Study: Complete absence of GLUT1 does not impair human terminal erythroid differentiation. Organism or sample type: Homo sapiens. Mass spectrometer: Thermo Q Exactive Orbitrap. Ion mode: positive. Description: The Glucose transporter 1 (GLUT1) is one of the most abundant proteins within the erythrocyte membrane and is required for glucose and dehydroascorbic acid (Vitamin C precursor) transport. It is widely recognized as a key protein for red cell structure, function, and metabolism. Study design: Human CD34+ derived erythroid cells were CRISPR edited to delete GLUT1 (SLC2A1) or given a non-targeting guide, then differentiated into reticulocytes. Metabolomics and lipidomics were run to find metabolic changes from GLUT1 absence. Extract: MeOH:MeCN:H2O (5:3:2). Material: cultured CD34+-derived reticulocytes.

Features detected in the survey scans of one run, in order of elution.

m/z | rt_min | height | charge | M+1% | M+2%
204.0202 | 3.77 | 1.1e5 | - | - | -
273.9166 | 3.77 | 1.0e5 | - | - | -
114.5186 | 3.77 | 9.7e4 | - | - | -
99.9697 | 3.77 | 9.7e4 | - | - | -
183.9618 | 3.77 | 9.6e4 | - | - | -
407.2488 | 3.77 | 9.0e4 | - | - | -
168.9865 | 3.77 | 8.7e4 | - | - | -
92.0038 | 3.77 | 7.9e4 | - | - | -
138.9572 | 3.77 | 7.7e4 | - | - | -
331.9141 | 3.77 | 7.7e4 | - | - | -
703.5736 | 3.77 | 7.5e4 | - | - | -
380.2091 | 3.77 | 6.5e4 | - | - | -
199.0008 | 3.77 | 6.1e4 | - | - | -
93.5038 | 3.78 | 2.8e5 | - | - | -
113.5187 | 3.78 | 2.5e5 | - | - | -
79.9974 | 3.78 | 2.2e5 | - | - | -
84.9952 | 3.78 | 1.7e5 | - | - | -
184.0732 | 3.78 | 1.0e5 | - | - | -
146.1651 | 3.78 | 1.0e5 | - | - | -
120.9689 | 3.78 | 9.1e4 | - | - | -
187.9807 | 3.78 | 7.9e4 | - | - | -
400.7647 | 3.78 | 7.7e4 | - | - | -
94.5446 | 3.78 | 6.8e4 | - | - | -
93.0058 | 3.78 | 6.6e4 | - | - | -
130.9605 | 3.78 | 6.2e4 | - | - | -
196.9934 | 3.78 | 6.0e4 | - | - | -
108.5179 | 3.78 | 5.7e4 | - | - | -
102.5360 | 3.78 | 2.6e5 | - | - | -
112.5167 | 3.78 | 2.0e5 | - | - | -
118.9676 | 3.78 | 1.5e5 | - | - | -
203.0216 | 3.78 | 1.4e5 | - | - | -
118.0283 | 3.78 | 1.4e5 | - | - | -
332.9107 | 3.78 | 1.3e5 | - | - | -
147.9520 | 3.78 | 1.2e5 | - | - | -
144.9568 | 3.78 | 1.2e5 | - | - | -
779.5172 | 3.78 | 1.2e5 | - | - | -
68.4959 | 3.78 | 1.2e5 | - | - | -
133.0331 | 3.78 | 1.1e5 | - | - | -
101.0105 | 3.78 | 1.0e5 | - | - | -
135.9275 | 3.78 | 1.0e5 | - | - | -
119.0259 | 3.78 | 9.8e4 | - | - | -
131.0235 | 3.78 | 8.8e4 | - | - | -
97.9329 | 3.78 | 8.6e4 | - | - | -
124.0413 | 3.78 | 8.1e4 | - | - | -
190.9782 | 3.78 | 8.1e4 | - | - | -
83.0382 | 3.78 | 8.0e4 | - | - | -
137.9228 | 3.78 | 7.9e4 | - | - | -
281.1409 | 3.78 | 7.3e4 | - | - | -
96.0115 | 3.78 | 6.7e4 | - | - | -
114.9804 | 3.78 | 5.7e4 | - | - | -
161.9951 | 3.79 | 2.8e5 | - | - | -
215.9837 | 3.79 | 2.5e5 | - | - | -
157.9885 | 3.79 | 2.0e5 | - | - | -
382.2714 | 3.79 | 2.0e5 | - | - | -
178.9492 | 3.79 | 1.8e5 | - | - | -
406.7474 | 3.79 | 1.8e5 | - | - | -
160.9835 | 3.79 | 1.7e5 | - | - | -
82.0230 | 3.79 | 1.6e5 | - | - | -
151.9798 | 3.79 | 1.5e5 | - | - | -
279.8602 | 3.79 | 1.5e5 | - | - | -
166.9907 | 3.79 | 1.5e5 | - | - | -
224.9880 | 3.79 | 1.3e5 | - | - | -
147.9934 | 3.79 | 1.1e5 | - | - | -
166.9543 | 3.79 | 1.1e5 | - | - | -
191.0144 | 3.79 | 1.1e5 | - | - | -
271.8941 | 3.79 | 9.9e4 | - | - | -
210.0166 | 3.79 | 9.9e4 | - | - | -
131.0217 | 3.79 | 9.8e4 | - | - | -
115.5740 | 3.79 | 9.7e4 | - | - | -
102.9548 | 3.79 | 8.9e4 | - | - | -
133.9930 | 3.79 | 8.3e4 | - | - | -
180.0065 | 3.79 | 7.6e4 | - | - | -
735.5712 | 3.79 | 6.6e4 | - | - | -
141.9515 | 3.79 | 2.2e5 | - | - | -
150.9881 | 3.79 | 2.2e5 | - | - | -
317.6596 | 3.79 | 1.2e5 | - | - | -
217.9793 | 3.79 | 1.2e5 | - | - | -
322.8833 | 3.79 | 1.0e5 | - | - | -
108.5233 | 3.79 | 1.0e5 | - | - | -
184.0016 | 3.79 | 8.7e4 | - | - | -
419.7550 | 3.79 | 8.5e4 | - | - | -
221.9937 | 3.79 | 7.7e4 | - | - | -
198.0171 | 3.79 | 7.3e4 | - | - | -
298.1437 | 3.80 | 1.9e5 | - | - | -
291.8836 | 3.80 | 1.6e5 | - | - | -
518.3211 | 3.80 | 1.3e5 | - | - | -
164.9909 | 3.80 | 9.8e4 | - | - | -
308.0907 | 3.80 | 9.5e4 | - | - | -
267.6467 | 3.80 | 8.3e4 | - | - | -
181.9776 | 3.80 | 8.2e4 | - | - | -
135.9255 | 3.80 | 1.3e5 | - | - | -
408.2573 | 3.80 | 1.1e5 | - | - | -
82.0145 | 3.80 | 1.0e5 | - | - | -
108.5249 | 3.80 | 7.0e4 | - | - | -
190.9667 | 3.81 | 1.5e5 | - | - | -
102.5089 | 3.81 | 1.0e5 | - | - | -
74.9384 | 3.81 | 6.3e4 | - | - | -
92.0375 | 3.81 | 5.1e4 | - | - | -
116.0709 | 3.81 | 1.8e5 | - | - | -
275.6328 | 3.81 | 1.6e5 | - | - | -
297.6479 | 3.81 | 1.5e5 | - | - | -
131.9618 | 3.81 | 4.6e4 | - | - | -
69.4959 | 3.82 | 1.2e5 | - | - | -
84.0644 | 3.83 | 9.8e4 | - | - | -
346.1085 | 3.83 | 8.1e4 | - | - | -
281.8562 | 3.83 | 7.1e4 | - | - | -
102.1282 | 3.83 | 6.7e4 | - | - | -
71.9910 | 3.83 | 5.9e4 | - | - | -
203.9710 | 3.83 | 1.7e5 | - | - | -
78.4991 | 3.83 | 7.7e4 | - | - | -
312.8540 | 3.83 | 6.0e4 | - | - | -
127.9754 | 3.83 | 4.9e4 | - | - | -
116.9623 | 3.84 | 2.3e5 | - | - | -
160.9491 | 3.84 | 1.4e5 | - | - | -
153.9823 | 3.84 | 1.1e5 | - | - | -
245.8794 | 3.84 | 7.7e4 | - | - | -
256.9154 | 3.84 | 6.4e4 | - | - | -
130.9330 | 3.84 | 5.5e4 | - | - | -
97.9918 | 3.84 | 4.8e4 | - | - | -
158.9486 | 3.84 | 1.9e5 | - | - | -
243.8838 | 3.84 | 1.8e5 | - | - | -
714.8068 | 3.84 | 1.2e5 | - | - | -
522.3548 | 3.84 | 7.8e4 | - | - | -
171.9593 | 3.84 | 7.6e4 | - | - | -
249.9130 | 3.84 | 7.3e4 | - | - | -
234.0970 | 3.84 | 5.0e4 | - | - | -
130.0499 | 3.85 | 5.2e4 | - | - | -
227.9825 | 3.85 | 4.9e4 | - | - | -
69.4958 | 3.85 | 1.8e5 | - | - | -
779.7909 | 3.85 | 1.0e5 | - | - | -
69.4945 | 3.85 | 1.0e5 | - | - | -
133.9744 | 3.85 | 7.1e4 | - | - | -
280.9151 | 3.86 | 1.9e5 | - | - | -
78.5010 | 3.86 | 1.0e5 | - | - | -
213.8887 | 3.86 | 9.5e4 | - | - | -
175.9548 | 3.86 | 8.5e4 | - | - | -
274.8573 | 3.86 | 7.8e4 | - | - | -
83.5177 | 3.86 | 7.5e4 | - | - | -
166.9829 | 3.86 | 6.9e4 | - | - | -
175.4917 | 3.86 | 3.8e4 | - | - | -
387.8137 | 3.86 | 5.7e4 | - | - | -
315.8838 | 3.87 | 4.2e4 | - | - | -
199.0008 | 3.88 | 7.8e4 | - | - | -
857.3674 | 3.88 | 7.8e4 | - | - | -
132.9331 | 3.88 | 7.7e4 | - | - | -
242.8834 | 3.89 | 2.1e5 | - | - | -
89.0033 | 3.89 | 1.2e5 | - | - | -
308.8575 | 3.89 | 1.9e5 | - | - | -
239.8887 | 3.89 | 1.7e5 | - | - | -
254.9150 | 3.89 | 1.4e5 | - | - | -
270.8862 | 3.89 | 9.4e4 | - | - | -
659.7469 | 3.89 | 8.9e4 | - | - | -
288.6405 | 3.89 | 8.2e4 | - | - | -
133.9743 | 3.89 | 7.5e4 | - | - | -
267.8311 | 3.89 | 6.9e4 | - | - | -
952.6303 | 3.89 | 6.5e4 | - | - | -
261.8943 | 3.89 | 6.2e4 | - | - | -
215.9795 | 3.90 | 1.3e5 | - | - | -
779.4267 | 3.90 | 1.2e5 | - | - | -
173.9564 | 3.90 | 1.0e5 | - | - | -
301.8864 | 3.90 | 8.8e4 | - | - | -
108.5243 | 3.90 | 7.1e4 | - | - | -
136.0617 | 3.90 | 5.7e4 | - | - | -
303.8834 | 3.90 | 1.7e5 | - | - | -
779.6095 | 3.90 | 1.6e5 | - | - | -
299.9124 | 3.90 | 1.5e5 | - | - | -
153.9590 | 3.90 | 1.4e5 | - | - | -
199.0292 | 3.90 | 8.4e4 | - | - | -
90.0920 | 3.90 | 5.3e4 | - | - | -
224.1279 | 3.90 | 5.2e4 | - | - | -
87.5102 | 3.91 | 2.7e5 | - | - | -
183.9853 | 3.91 | 2.7e5 | - | - | -
224.0115 | 3.91 | 2.4e5 | - | - | -
179.9853 | 3.91 | 1.4e5 | - | - | -
420.7873 | 3.91 | 1.3e5 | - | - | -
135.9921 | 3.91 | 1.2e5 | - | - | -
714.5580 | 3.91 | 8.7e4 | 3 | 166 | -
285.3992 | 3.91 | 8.4e4 | - | - | -
264.8862 | 3.91 | 7.7e4 | - | - | -
116.9766 | 3.91 | 4.9e4 | - | - | -
320.8842 | 3.91 | 2.5e5 | - | - | -
130.5334 | 3.91 | 1.8e5 | - | - | -
234.9563 | 3.91 | 1.7e5 | - | - | -
129.9586 | 3.91 | 1.3e5 | - | - | -
857.4691 | 3.91 | 8.1e4 | - | - | -
74.9384 | 3.91 | 5.1e4 | - | - | -
142.9497 | 3.91 | 4.5e4 | - | - | -
857.5689 | 3.92 | 7.8e4 | - | - | -
101.0109 | 3.92 | 6.5e4 | - | - | -
714.7269 | 3.92 | 1.4e5 | - | - | -
316.8909 | 3.92 | 9.9e4 | - | - | -
132.9302 | 3.92 | 8.7e4 | - | - | -
73.0656 | 3.92 | 5.2e4 | - | - | -
139.9955 | 3.93 | 1.5e5 | - | - | -
81.9382 | 3.93 | 1.1e5 | - | - | -
857.6698 | 3.93 | 9.8e4 | - | - | -
180.0216 | 3.93 | 9.1e4 | - | - | -
714.8093 | 3.93 | 6.9e4 | - | - | -
155.9871 | 3.94 | 2.6e5 | - | - | -
316.7965 | 3.94 | 1.3e5 | - | - | -
